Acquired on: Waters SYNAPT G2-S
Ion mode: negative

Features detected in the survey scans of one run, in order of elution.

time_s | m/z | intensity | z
224 | 205.007 | 3.0e2 | -
224 | 362.163 | 2.3e2 | -
224 | 365.036 | 2.2e2 | -
224 | 145.930 | 2.0e2 | -
225 | 289.165 | 1.7e3 | -
225 | 851.371 | 3.4e2 | -
225 | 638.297 | 3.0e2 | -
226 | 160.076 | 2.0e3 | -
226 | 171.102 | 1.1e3 | -
226 | 272.054 | 7.3e2 | -
226 | 324.015 | 5.9e2 | -
226 | 565.119 | 3.9e2 | 1
226 | 337.042 | 2.6e2 | -
226 | 405.177 | 2.3e2 | -
226 | 493.171 | 2.0e2 | -
227 | 379.212 | 2.2e3 | -
227 | 1168.527 | 7.8e2 | 1
227 | 583.759 | 6.4e2 | 2
227 | 457.206 | 4.8e2 | -
227 | 271.060 | 4.4e2 | -
227 | 469.076 | 4.2e2 | -
227 | 285.170 | 3.1e2 | -
228 | 348.149 | 4.7e2 | -
228 | 227.129 | 3.7e2 | -
228 | 545.064 | 2.0e2 | -
228 | 271.119 | 1.9e2 | -
228 | 227.040 | 1.5e2 | -
229 | 553.039 | 8.1e2 | -
229 | 569.056 | 4.4e2 | 1
229 | 637.172 | 4.0e2 | -
229 | 269.138 | 2.6e2 | -
229 | 232.976 | 2.2e2 | -
229 | 125.023 | 1.7e2 | -
230 | 242.140 | 2.1e3 | -
230 | 873.200 | 1.8e3 | 1
230 | 517.043 | 1.5e3 | -
230 | 241.086 | 1.3e3 | -
230 | 243.123 | 1.2e3 | -
230 | 455.076 | 1.2e3 | -
230 | 516.038 | 7.7e2 | -
230 | 507.087 | 6.3e2 | -
230 | 399.109 | 5.9e2 | -
230 | 636.177 | 5.5e2 | -
230 | 559.049 | 4.8e2 | -
230 | 355.118 | 4.3e2 | -
230 | 121.029 | 3.9e2 | -
230 | 366.023 | 3.7e2 | -
230 | 475.078 | 3.5e2 | -
230 | 657.019 | 2.9e2 | -
230 | 309.101 | 2.5e2 | -
230 | 829.325 | 2.4e2 | -
230 | 978.175 | 2.3e2 | -
231 | 269.045 | 1.8e3 | 1
231 | 397.018 | 3.4e2 | -
231 | 359.172 | 2.1e2 | -
231 | 150.001 | 1.5e2 | -
231 | 285.061 | 1.2e2 | -
231 | 363.162 | 1.2e2 | -
233 | 321.155 | 2.2e3 | -
233 | 256.155 | 2.1e3 | -
233 | 401.181 | 2.0e3 | 1
233 | 387.202 | 1.2e3 | -
233 | 769.449 | 9.8e2 | -
233 | 245.139 | 9.3e2 | -
233 | 447.130 | 6.8e2 | -
233 | 218.049 | 3.5e2 | -
233 | 339.053 | 3.3e2 | -
233 | 324.141 | 1.5e2 | -
234 | 186.113 | 2.1e3 | -
234 | 193.035 | 1.2e3 | -
234 | 287.150 | 1.2e3 | -
234 | 268.118 | 6.5e2 | -
234 | 191.020 | 3.5e2 | -
235 | 322.127 | 1.8e3 | -
235 | 285.182 | 1.5e3 | -
235 | 374.089 | 1.2e3 | -
235 | 241.145 | 7.9e2 | -
235 | 403.196 | 4.5e2 | -
235 | 193.992 | 3.2e2 | -
235 | 354.064 | 3.1e2 | -
235 | 307.131 | 2.5e2 | -
236 | 344.116 | 4.5e2 | -
236 | 491.120 | 3.8e2 | -
236 | 461.110 | 2.6e2 | -
236 | 152.917 | 1.7e2 | -
236 | 375.104 | 1.1e2 | -
237 | 282.134 | 1.1e3 | -
237 | 251.128 | 8.6e2 | -
237 | 349.186 | 4.4e2 | -
237 | 199.098 | 4.1e2 | -
237 | 145.930 | 3.7e2 | -
237 | 906.476 | 3.2e2 | -
237 | 172.098 | 2.0e2 | -
238 | 418.209 | 9.8e2 | -
238 | 253.050 | 9.1e2 | -
238 | 457.113 | 8.9e2 | -
238 | 380.174 | 8.6e2 | 1
238 | 336.148 | 6.7e2 | -
238 | 591.171 | 6.1e2 | -
238 | 329.066 | 5.7e2 | 1
238 | 130.966 | 5.3e2 | -
238 | 603.067 | 5.0e2 | -
238 | 427.196 | 2.1e2 | -
238 | 625.043 | 1.9e2 | -
238 | 272.153 | 1.9e2 | -
238 | 260.873 | 1.8e2 | -
238 | 285.170 | 1.7e2 | -
238 | 415.157 | 1.5e2 | -
239 | 242.139 | 1.0e3 | -
239 | 347.170 | 7.3e2 | -
239 | 527.081 | 3.8e2 | -
239 | 387.132 | 3.3e2 | -
239 | 186.929 | 2.8e2 | -
239 | 271.026 | 2.5e2 | -
239 | 270.134 | 2.2e2 | -
239 | 283.166 | 1.9e2 | -
240 | 256.155 | 2.1e3 | 1
240 | 297.098 | 1.2e3 | -
240 | 630.314 | 9.6e2 | 2
240 | 475.087 | 8.4e2 | 1
240 | 777.405 | 5.4e2 | -
240 | 638.146 | 4.9e2 | -
240 | 409.223 | 4.5e2 | -
240 | 208.097 | 3.7e2 | -
240 | 240.124 | 3.6e2 | -
240 | 213.963 | 3.3e2 | -
240 | 307.134 | 3.2e2 | -
240 | 109.029 | 1.4e2 | -
241 | 741.384 | 2.0e3 | 2
241 | 465.198 | 1.2e3 | -
241 | 361.186 | 9.4e2 | -
241 | 752.373 | 5.5e2 | -
241 | 753.451 | 4.9e2 | -
241 | 287.186 | 3.5e2 | -
241 | 116.928 | 3.4e2 | -
241 | 295.131 | 2.0e2 | -
241 | 1140.082 | 1.8e2 | -
241 | 273.170 | 1.5e2 | -
241 | 399.158 | 1.2e2 | -
242 | 373.150 | 2.3e3 | -
242 | 271.050 | 1.3e3 | -
242 | 225.053 | 1.1e3 | -
242 | 413.148 | 1.1e3 | -
242 | 475.090 | 7.9e2 | 1
242 | 323.012 | 7.7e2 | -
242 | 329.028 | 6.7e2 | -
242 | 419.166 | 6.3e2 | -
242 | 248.005 | 6.2e2 | -
242 | 435.131 | 5.3e2 | -
242 | 344.993 | 5.0e2 | -
242 | 277.066 | 4.5e2 | -
242 | 351.014 | 3.7e2 | -
242 | 332.021 | 2.8e2 | -
242 | 270.020 | 2.1e2 | -
242 | 253.104 | 1.9e2 | -
242 | 207.101 | 1.9e2 | -
242 | 376.144 | 1.7e2 | -
244 | 170.082 | 2.0e3 | -
244 | 169.087 | 1.8e3 | -
244 | 307.047 | 9.6e2 | -
244 | 447.132 | 8.5e2 | -
244 | 143.107 | 5.7e2 | -
244 | 123.081 | 5.4e2 | -
244 | 255.160 | 4.0e2 | -
244 | 319.139 | 3.5e2 | -
244 | 271.155 | 2.4e2 | -
244 | 626.146 | 1.9e2 | -
245 | 195.114 | 2.0e3 | -
245 | 551.212 | 1.9e3 | -
245 | 321.155 | 6.0e2 | -
245 | 218.049 | 5.2e2 | -
245 | 323.113 | 4.0e2 | -
245 | 551.270 | 3.7e2 | -
245 | 241.108 | 3.6e2 | -
245 | 248.096 | 3.4e2 | -
245 | 397.022 | 3.1e2 | -
245 | 271.115 | 3.0e2 | -
245 | 305.112 | 3.0e2 | -
245 | 123.117 | 2.7e2 | -
245 | 346.133 | 2.3e2 | -
245 | 536.181 | 1.8e2 | -
245 | 196.885 | 1.2e2 | -
246 | 409.112 | 2.4e3 | -
246 | 175.025 | 2.1e3 | -
246 | 113.024 | 2.1e3 | -
246 | 185.118 | 1.8e3 | 1
246 | 165.091 | 1.4e3 | -
246 | 401.182 | 1.1e3 | -
246 | 441.050 | 7.0e2 | -
246 | 164.084 | 6.0e2 | -
246 | 379.080 | 5.8e2 | -
246 | 560.180 | 3.4e2 | -
246 | 111.009 | 2.3e2 | -
246 | 463.121 | 2.1e2 | -
246 | 281.138 | 1.7e2 | -
246 | 213.115 | 1.3e2 | -
246 | 535.108 | 1.1e2 | -
247 | 273.007 | 7.5e2 | -
247 | 471.084 | 6.1e2 | -
247 | 193.051 | 3.6e2 | -
